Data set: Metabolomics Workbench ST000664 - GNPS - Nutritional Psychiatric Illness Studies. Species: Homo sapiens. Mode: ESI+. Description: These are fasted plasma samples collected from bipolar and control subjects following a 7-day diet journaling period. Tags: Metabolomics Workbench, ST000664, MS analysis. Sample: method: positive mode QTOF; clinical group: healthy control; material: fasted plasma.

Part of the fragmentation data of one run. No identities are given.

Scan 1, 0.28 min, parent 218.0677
Product m/z	relative abundance
98.9710	10000
158.0048	6470
139.9951	1053
158.9888	1041
201.1033	1032
129.0491	598
54.9849	511
159.0246	483
176.0149	396
71.9498	375
111.0391	370
97.9866	341
183.0909	290
116.9799	281

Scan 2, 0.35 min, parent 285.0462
Product m/z	relative abundance
179.0415	10000
177.0404	6030
71.0398	3933
88.0662	2354
116.9684	1466
73.0366	984
124.0473	906
150.9537	666
90.0591	643
116.9563	440
88.0590	381
267.2314	222
170.1263	177
108.9229	141

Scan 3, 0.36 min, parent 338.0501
Product m/z	relative abundance
265.0953	10000
293.0923	5368
179.0406	4919
266.1068	4730
177.0442	4644
71.0385	1205
221.1047	1127
88.0646	1022
285.0479	659
219.0907	605
232.0419	392
220.1050	389
248.0955	363
249.1024	312

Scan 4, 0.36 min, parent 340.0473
Product m/z	relative abundance
179.0406	10000
181.0376	4233
177.0430	3137
287.0435	1310
232.0445	1088
323.1006	1058
234.0462	1036
88.0649	1035
71.0397	1016
285.0511	968
267.1152	880
196.0671	575
266.0989	546
90.0615	503

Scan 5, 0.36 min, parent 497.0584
Product m/z	relative abundance
177.0401	10000
338.0473	7944
230.0448	6351
391.0585	3680
283.0443	3133
285.0497	3088
336.0442	2561
285.0340	2356
155.0965	2318
479.7820	1019
336.0591	853
80.9542	838

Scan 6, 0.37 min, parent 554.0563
Product m/z	relative abundance
320.7227	10000
392.7731	9160
112.8979	7275
304.7408	6050
286.7740	5542
114.8912	4954
392.7025	4578
500.8937	3447
394.8970	3062
302.7493	3015
394.7807	2295
339.7833	2130
151.9715	1899
467.1134	1665

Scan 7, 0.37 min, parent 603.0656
Product m/z	relative abundance
422.6620	10000
112.8948	8949
114.8931	5569
543.1055	4859
304.7499	4247
246.7857	4185
238.8716	3938
542.8819	3778
322.7094	3746
270.8345	3621
272.8220	3443
494.5845	3090
268.8297	3039
292.8776	2974

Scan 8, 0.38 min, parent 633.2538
Product m/z	relative abundance
633.2493	10000
299.1386	2213
333.1467	2145
294.8779	1324
112.8952	1163
292.8719	1088
114.8948	1047
301.1199	1027
514.2136	910
316.9182	909
452.8087	776
136.9404	726
615.2144	724
315.1362	712

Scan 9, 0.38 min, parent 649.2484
Product m/z	relative abundance
649.2556	10000
299.1438	3027
294.8785	2654
301.1187	1622
112.8982	1255
114.8917	1141
319.1233	1067
453.1876	1047
484.9134	975
513.2104	892
222.9867	850
331.1273	806
220.9509	804
320.9401	793

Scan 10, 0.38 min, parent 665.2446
Product m/z	relative abundance
665.2421	10000
315.1341	2205
529.2072	1809
270.8302	1680
647.2308	1625
443.1541	1615
587.2191	1610
292.8769	1450
647.2616	1315
484.9262	1237
218.9486	1216
112.8961	1211
294.8704	1196
566.7838	1016

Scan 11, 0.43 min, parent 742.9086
Product m/z	relative abundance
742.9058	10000
562.9296	6372
300.9477	6211
480.9249	5317
292.8731	4548
316.9199	3811
578.9019	3789
546.7889	3323
464.9496	3208
218.9443	2925
546.9500	2720
562.7646	2559
448.8120	2520
382.9494	2323

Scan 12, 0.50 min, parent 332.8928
Product m/z	relative abundance
136.9402	10000
234.9169	7295
272.9492	2117
289.0529	662
273.0565	623
176.8718	501
251.1148	478
332.8975	470
270.9383	414
176.8793	251
229.0302	228
181.0613	203
91.0518	144
288.1346	128

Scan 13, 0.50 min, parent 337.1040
Product m/z	relative abundance
337.1047	10000
254.9720	6060
279.0941	5127
176.8746	2874
59.0626	2037
96.9246	1501
292.8821	1429
255.0652	1392
201.0688	1236
238.9082	1179
254.9156	1130
136.9749	1105
194.9068	912
136.9374	850

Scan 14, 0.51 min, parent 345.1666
Product m/z	relative abundance
345.1709	10000
301.0201	8423
262.9830	5781
136.9763	3967
242.0067	3901
257.0370	3391
328.0772	3169
136.9393	3015
180.9615	1495
247.0614	1321
104.9953	1167
198.0170	1144
300.9829	1035
113.1056	952

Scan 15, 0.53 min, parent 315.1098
Product m/z	relative abundance
232.9906	10000
254.9745	8442
59.0627	6981
227.1170	1152
287.1322	1079
88.0738	1016
212.1980	928
254.9351	813
246.1163	799
242.1866	793
223.1285	761
174.0929	672
269.1357	627
256.2697	612

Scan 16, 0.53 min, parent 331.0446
Product m/z	relative abundance
331.0464	10000
270.9478	4761
287.0550	3782
207.0426	1949
225.0523	1759
269.0447	1707
56.9663	802
181.0625	790
251.0295	641
149.0304	576
314.1450	558
195.0457	495
179.0458	466
243.0652	399

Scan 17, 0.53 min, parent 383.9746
Product m/z	relative abundance
383.9747	10000
346.0138	1252
337.9680	1215
367.2646	944
293.9741	834
293.9896	635
339.9618	289
339.9691	262
59.0505	225
365.9586	163
117.0948	154
323.9619	154
284.0198	144
115.1224	122

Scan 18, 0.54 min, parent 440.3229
Product m/z	relative abundance
440.3214	10000
289.1913	2224
59.0558	2011
380.1297	1913
180.9774	1760
97.0694	1289
359.2896	1240
175.1377	865
115.0709	701
115.0815	701
214.9649	479
173.1198	430

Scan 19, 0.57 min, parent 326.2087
Product m/z	relative abundance
326.2053	10000
208.1548	889
309.2282	602
266.1508	502
227.1878	413
309.2096	361
59.0636	342

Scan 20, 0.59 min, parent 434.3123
Product m/z	relative abundance
434.3101	10000
417.2146	8623
119.0854	3071
120.0893	2075
59.0630	1638
135.0797	1227
136.0837	1002
283.1432	620
121.0928	423
137.0874	394
282.1400	369
107.0863	316
376.2606	280
416.2141	234

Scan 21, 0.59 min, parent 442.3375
Product m/z	relative abundance
425.3053	10000
442.3353	8442
175.1295	1440
233.1776	1125
59.0522	1029
117.0905	890
195.0358	478
327.2887	310
291.2145	292
196.0471	270
407.2853	259
309.2270	226
425.3574	177
405.9435	172

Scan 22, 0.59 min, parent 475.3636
Product m/z	relative abundance
475.3593	10000
376.2582	7627
59.0626	1515
100.1130	815
60.0666	279
302.1909	278
293.1816	159
375.0501	142
292.2010	130
355.0719	119
83.0859	105
209.1308	98
251.0423	96
473.8501	94

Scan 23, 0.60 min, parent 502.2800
Product m/z	relative abundance
502.2782	10000
88.0769	2542
415.2067	2284
119.0852	1162
135.0807	284
281.1345	198
485.3493	158
397.2011	90
70.0670	88
500.6727	84

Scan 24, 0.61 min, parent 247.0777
Product m/z	relative abundance
247.0765	10000
91.0550	5244
155.0146	3455
230.1476	834
65.0419	776
176.1382	243
159.1169	173
65.0354	148
65.0513	148
109.0410	96

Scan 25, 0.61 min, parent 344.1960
Product m/z	relative abundance
327.0776	10000
344.1986	3682
59.0631	3176
286.1403	3020
201.0525	1923
215.0216	1567
98.9835	1478
85.0284	1093
228.0927	978
327.2444	938
251.0508	909
285.2101	766
327.0037	762
239.9994	703

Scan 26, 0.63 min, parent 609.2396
Product m/z	relative abundance
195.0357	10000
609.2370	3523
116.9685	1035
134.9786	224
415.2115	110
152.9873	104

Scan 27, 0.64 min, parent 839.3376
Product m/z	relative abundance
453.1663	10000
425.1383	2722
839.3362	1287
414.2274	105

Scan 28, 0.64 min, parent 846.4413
Product m/z	relative abundance
415.2104	10000
432.2371	4221
846.4381	1700
119.0858	1187
281.1381	719
135.0801	351
295.1152	193
397.1999	165
413.8871	113

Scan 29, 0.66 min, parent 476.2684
Product m/z	relative abundance
476.2700	10000
377.2622	9333
376.2619	3268
415.2004	3051
119.0848	2165
415.2233	2058
100.1124	1114
293.1875	870
59.0622	839
441.3274	712
459.2216	635
135.0787	534
133.0794	513
376.2425	446

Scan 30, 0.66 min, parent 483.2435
Product m/z	relative abundance
483.2495	10000
415.2102	3315
69.0456	2340
119.0871	1282
422.9415	578
448.3650	446
430.3473	437
284.1837	415
198.1269	396
116.9662	76
